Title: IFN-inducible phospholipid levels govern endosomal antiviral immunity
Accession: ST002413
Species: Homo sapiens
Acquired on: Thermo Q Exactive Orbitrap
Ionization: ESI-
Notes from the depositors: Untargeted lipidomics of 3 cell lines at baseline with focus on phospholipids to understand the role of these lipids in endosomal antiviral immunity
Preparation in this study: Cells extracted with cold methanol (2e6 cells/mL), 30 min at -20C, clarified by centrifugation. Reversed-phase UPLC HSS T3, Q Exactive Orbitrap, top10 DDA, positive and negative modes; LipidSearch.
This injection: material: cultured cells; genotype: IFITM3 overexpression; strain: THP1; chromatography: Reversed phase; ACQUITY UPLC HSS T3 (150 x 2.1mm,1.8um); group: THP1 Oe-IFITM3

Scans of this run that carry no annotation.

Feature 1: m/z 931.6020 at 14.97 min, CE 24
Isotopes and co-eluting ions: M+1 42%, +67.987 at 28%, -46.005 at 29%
strong (>30%): 143.9908 141.0159 92.0738 142.9743 281.2499
medium (5-30%): 525.9896 233.2268 609.7283 74.8971

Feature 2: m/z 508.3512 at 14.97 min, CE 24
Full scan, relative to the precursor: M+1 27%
strong (>30%): 59.0125 61.9871
medium (5-30%): 470.1241 125.9971 112.0665 62.0869

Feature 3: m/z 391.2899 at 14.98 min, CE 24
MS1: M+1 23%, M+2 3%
strong (>30%): 59.0125

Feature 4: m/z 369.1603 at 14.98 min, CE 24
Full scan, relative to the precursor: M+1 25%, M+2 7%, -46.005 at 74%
strong (>30%): 92.0756 61.9870 282.5347 175.5018 355.3298 142.6973 73.8708 149.5268 124.7192 100.5833 133.4660 78.3668 58.6006

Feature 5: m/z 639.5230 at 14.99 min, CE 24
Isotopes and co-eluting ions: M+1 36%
strong (>30%): 92.0735 505.3252 594.5270 317.1646 138.0400 61.9871 255.0552 343.9646 269.0793

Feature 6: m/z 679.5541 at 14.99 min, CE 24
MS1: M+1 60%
strong (>30%): 59.0125
medium (5-30%): 92.0762 83.0238 614.3152 379.4659 181.8793 166.9948 311.9460 236.2609

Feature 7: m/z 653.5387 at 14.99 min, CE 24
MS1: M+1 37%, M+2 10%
strong (>30%): 59.0125
medium (5-30%): 157.9742 359.7650 552.6587 202.1630 140.9424

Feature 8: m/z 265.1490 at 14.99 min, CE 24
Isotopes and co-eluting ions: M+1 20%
strong (>30%): 265.1482 92.0756
medium (5-30%): 61.9870 180.0326 118.1182

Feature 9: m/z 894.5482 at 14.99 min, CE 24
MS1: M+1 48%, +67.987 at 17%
strong (>30%): 281.2494 744.5587
medium (5-30%): 283.2645 745.5586 612.4933 692.8386 743.4116 410.2282 119.9461 200.9639 230.2818 759.5753 83.0237 137.9577

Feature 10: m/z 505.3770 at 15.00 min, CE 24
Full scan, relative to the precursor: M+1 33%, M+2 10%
strong (>30%): 59.0125
medium (5-30%): 459.3266
weak (<5%): 445.3543 460.3310 446.3584 265.8054 76.0832

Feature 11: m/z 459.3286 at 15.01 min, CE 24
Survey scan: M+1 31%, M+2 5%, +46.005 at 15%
strong (>30%): 459.3287
weak (<5%): 426.4024 51.0374 92.0757 72.9828 55.8948

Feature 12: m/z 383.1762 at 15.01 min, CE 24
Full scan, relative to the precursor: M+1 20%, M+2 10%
strong (>30%): 59.0126 323.1552 92.0762
medium (5-30%): 297.1537 325.1843 61.9871 187.9067 264.9578 81.9328 85.1013 105.0107

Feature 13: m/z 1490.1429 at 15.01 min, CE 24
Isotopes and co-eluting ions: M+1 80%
strong (>30%): 281.2495 744.5580
medium (5-30%): 283.2649 745.5623 282.2522 480.3097
weak (<5%): 701.5341 920.9894 700.5360 279.2317 284.2724 140.0108 107.0134 1398.2699

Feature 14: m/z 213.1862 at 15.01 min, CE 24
strong (>30%): 213.1861 61.9870 180.0328
medium (5-30%): 92.0763 197.9911 168.9894 59.0125 124.9576 121.8674 54.9457 67.0135

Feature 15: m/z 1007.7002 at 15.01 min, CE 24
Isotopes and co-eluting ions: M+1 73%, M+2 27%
strong (>30%): 92.0740 174.9548 89.0233 946.7106 113.0235 127.0008 101.0234 112.9846 119.0335

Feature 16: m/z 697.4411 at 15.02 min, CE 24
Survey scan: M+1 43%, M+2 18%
strong (>30%): 505.3226 279.2334
medium (5-30%): 637.4206 592.7435 200.8679 434.2437 278.3244 265.9449 98.8936 55.0697

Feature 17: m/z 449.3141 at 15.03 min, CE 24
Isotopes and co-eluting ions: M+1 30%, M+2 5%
strong (>30%): 92.0731 384.3828 92.0779 359.0871 210.1310 87.0763

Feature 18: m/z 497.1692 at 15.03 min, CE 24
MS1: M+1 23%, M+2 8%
strong (>30%): 497.1682
medium (5-30%): 493.1064 111.9931 109.8648 347.7639 205.0528 426.3449 92.0744

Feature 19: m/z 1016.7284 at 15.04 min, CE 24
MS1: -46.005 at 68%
strong (>30%): 92.0742 71.0123 89.0230 971.7272 699.9848 398.3276 113.0228 774.9315
medium (5-30%): 179.0572 129.0135

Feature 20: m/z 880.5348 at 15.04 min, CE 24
strong (>30%): 281.2497 61.9870 820.5946 329.2498 819.5790 713.8401 744.5631 657.7401 109.8991
medium (5-30%): 237.9586

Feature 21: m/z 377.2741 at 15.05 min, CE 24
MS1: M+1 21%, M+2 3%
strong (>30%): 217.0061 292.1822 218.2495 179.0592

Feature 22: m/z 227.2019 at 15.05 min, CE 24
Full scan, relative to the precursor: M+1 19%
strong (>30%): 227.2019
medium (5-30%): 59.0124 61.9869 92.0748 171.0500
weak (<5%): 59.9131 225.1863

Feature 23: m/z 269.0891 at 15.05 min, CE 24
strong (>30%): 59.0125
medium (5-30%): 267.2336 223.7827 209.0674 160.1936 225.1860 87.9558 223.7606 60.0156 90.0837 61.0402

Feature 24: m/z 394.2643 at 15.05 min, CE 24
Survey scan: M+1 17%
strong (>30%): 59.0126 311.1700 325.1840 61.9870
medium (5-30%): 92.0759 326.1903 263.7779 165.1784 306.1882 93.0246 77.0350

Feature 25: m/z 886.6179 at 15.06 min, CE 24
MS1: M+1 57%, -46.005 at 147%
strong (>30%): 141.0161 127.0002 112.9845
medium (5-30%): 61.9870 281.2489 695.6923 119.9462 442.8376 395.2975 391.1979 388.1048 116.9277 84.9997 70.0425

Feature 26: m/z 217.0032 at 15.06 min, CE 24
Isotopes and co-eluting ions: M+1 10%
strong (>30%): 59.0126 174.9920 215.0082 92.0771 61.9869 215.0527 92.0714 217.0034
medium (5-30%): 166.8998 128.9524 74.0384

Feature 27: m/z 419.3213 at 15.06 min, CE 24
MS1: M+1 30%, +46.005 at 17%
strong (>30%): 59.0124 171.9955 76.2273 164.3758 177.3316

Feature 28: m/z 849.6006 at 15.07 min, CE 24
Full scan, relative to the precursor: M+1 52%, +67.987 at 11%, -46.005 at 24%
strong (>30%): 61.9870 255.2335 281.2492
medium (5-30%): 282.2528 311.2964 774.6020 283.2641 773.5912 256.2360 775.6035 284.2685 59.0126
weak (<5%): 168.0428 312.2996 102.9554 536.3713 92.0725 776.6079 224.0689

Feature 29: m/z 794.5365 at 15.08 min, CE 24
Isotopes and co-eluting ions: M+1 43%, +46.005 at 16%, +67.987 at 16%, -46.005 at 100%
strong (>30%): 281.2484 279.2334 282.2517 61.9870 255.2333 732.5781
medium (5-30%): 92.0735 726.5421 283.2603 256.2366 733.5865 733.7244 269.2479

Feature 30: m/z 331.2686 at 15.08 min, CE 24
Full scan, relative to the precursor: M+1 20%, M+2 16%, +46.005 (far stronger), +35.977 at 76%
strong (>30%): 331.2709 92.0755
medium (5-30%): 266.3214 142.8464 67.8954

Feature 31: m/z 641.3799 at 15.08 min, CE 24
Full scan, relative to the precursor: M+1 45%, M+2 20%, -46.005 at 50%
strong (>30%): 61.9869 463.2762 92.0774 505.3220 398.3038 93.9805 75.9590

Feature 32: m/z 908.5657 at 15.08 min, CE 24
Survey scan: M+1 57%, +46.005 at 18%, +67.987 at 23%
strong (>30%): 281.2496 119.9458 121.0285 744.5565
medium (5-30%): 426.4847 566.9385 283.2671 232.2490 284.6986 96.9120 167.9743 100.9279

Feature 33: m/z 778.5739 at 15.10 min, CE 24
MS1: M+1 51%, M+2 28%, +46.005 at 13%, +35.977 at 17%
strong (>30%): 331.2651 255.2335
medium (5-30%): 332.2692 329.2497 464.3169 704.5598 778.5793 256.2368 59.0126 330.2534 253.2182 92.0738 61.9869
weak (<5%): 227.2021 705.5644 717.5662 446.3055 465.3184 283.2649 466.3338 78.9575 140.0112 255.2068 281.2498 269.2483 333.2810 718.5442 254.2203

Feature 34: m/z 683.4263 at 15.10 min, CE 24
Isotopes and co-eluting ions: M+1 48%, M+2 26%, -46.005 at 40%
strong (>30%): 505.3227 506.3217 637.4202
medium (5-30%): 92.0731 61.9869 270.8241 93.0466 55.0682

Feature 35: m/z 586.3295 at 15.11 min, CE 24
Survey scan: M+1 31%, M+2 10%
strong (>30%): 61.9870
medium (5-30%): 351.7901 231.1147 349.0033 411.1013 217.0923

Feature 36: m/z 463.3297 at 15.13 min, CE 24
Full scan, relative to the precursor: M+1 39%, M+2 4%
strong (>30%): 59.0126
medium (5-30%): 61.9869 115.6286 261.4472 208.0351 143.3044 60.7912 62.7123 104.3972
weak (<5%): 74.4638 55.4766 50.2384 50.6875

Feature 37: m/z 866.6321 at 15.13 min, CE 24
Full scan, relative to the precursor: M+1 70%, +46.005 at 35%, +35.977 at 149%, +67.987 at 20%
strong (>30%): 329.2506 820.5762 121.0285 281.2495 819.5820 821.5563 119.9463 535.7999 238.7712 61.9868 671.0942 693.3766 78.9185 83.9334

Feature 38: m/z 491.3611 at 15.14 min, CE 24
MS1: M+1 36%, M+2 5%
strong (>30%): 92.0773 92.0723 408.7625 248.9766 67.9043

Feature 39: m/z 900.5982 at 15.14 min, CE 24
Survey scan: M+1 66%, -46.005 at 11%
strong (>30%): 112.9845 127.0003
medium (5-30%): 92.0742 141.0165
weak (<5%): 798.2882 615.4380 228.9088 248.0581 107.9451 62.9819

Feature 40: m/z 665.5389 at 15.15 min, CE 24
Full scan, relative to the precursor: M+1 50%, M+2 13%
strong (>30%): 269.8458 661.2366 230.2247 618.0453 183.8505 329.0982

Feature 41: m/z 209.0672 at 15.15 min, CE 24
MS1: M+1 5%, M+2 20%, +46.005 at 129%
strong (>30%): 209.0663 76.9687
medium (5-30%): 119.9617 164.8951 191.0567 128.0342 127.0007 78.8794 59.0124

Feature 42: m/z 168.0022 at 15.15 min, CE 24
strong (>30%): 83.0238 61.9870
medium (5-30%): 59.0123 125.0959 163.9002 124.9580 92.1049 71.9201

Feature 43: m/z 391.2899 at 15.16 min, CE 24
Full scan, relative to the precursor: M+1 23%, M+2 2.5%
strong (>30%): 59.0125
weak (<5%): 60.0159 92.0760

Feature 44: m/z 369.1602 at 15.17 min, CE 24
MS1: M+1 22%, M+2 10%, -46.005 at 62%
strong (>30%): 92.0729 61.9871 311.1667 92.0780

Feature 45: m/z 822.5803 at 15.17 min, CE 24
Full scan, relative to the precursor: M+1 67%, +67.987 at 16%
strong (>30%): 61.9870 281.2492 255.2337
medium (5-30%): 283.2651 305.2510 92.0748 772.5850 256.2372 282.2536 306.2516 629.5234 773.5763 279.2346 628.5148 284.2688
weak (<5%): 423.0351 59.0125 760.6274 408.4980 91.1219 137.0160

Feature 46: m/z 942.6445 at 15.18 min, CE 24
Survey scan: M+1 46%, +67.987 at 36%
strong (>30%): 127.0002
medium (5-30%): 112.9846 366.3777 281.1392 175.8475 687.8550 410.9206 135.8551 392.1032 72.9345

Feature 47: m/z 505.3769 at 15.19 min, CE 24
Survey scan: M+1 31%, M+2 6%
strong (>30%): 59.0125
medium (5-30%): 459.3306 445.3550
weak (<5%): 460.3315 446.3566 390.4028

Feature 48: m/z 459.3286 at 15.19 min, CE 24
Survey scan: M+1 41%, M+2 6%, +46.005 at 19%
strong (>30%): 459.3287
weak (<5%): 51.0374 92.0746 338.7362 399.2257 407.8081 88.9836 61.9870

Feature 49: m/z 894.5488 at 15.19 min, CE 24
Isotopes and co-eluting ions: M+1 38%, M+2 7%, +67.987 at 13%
strong (>30%): 281.2495 92.0747 744.5569 283.2656
medium (5-30%): 282.2537 566.0047 110.1133 102.9551 70.9876 65.0315 100.9039

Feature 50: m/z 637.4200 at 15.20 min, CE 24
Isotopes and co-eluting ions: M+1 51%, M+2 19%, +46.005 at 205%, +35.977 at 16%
strong (>30%): 505.3221 506.3265 517.8884
medium (5-30%): 79.8907 217.0158 73.9822

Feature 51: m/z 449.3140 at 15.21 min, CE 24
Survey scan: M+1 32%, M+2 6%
strong (>30%): 92.0766 281.7936 418.3407 92.0718 415.4047
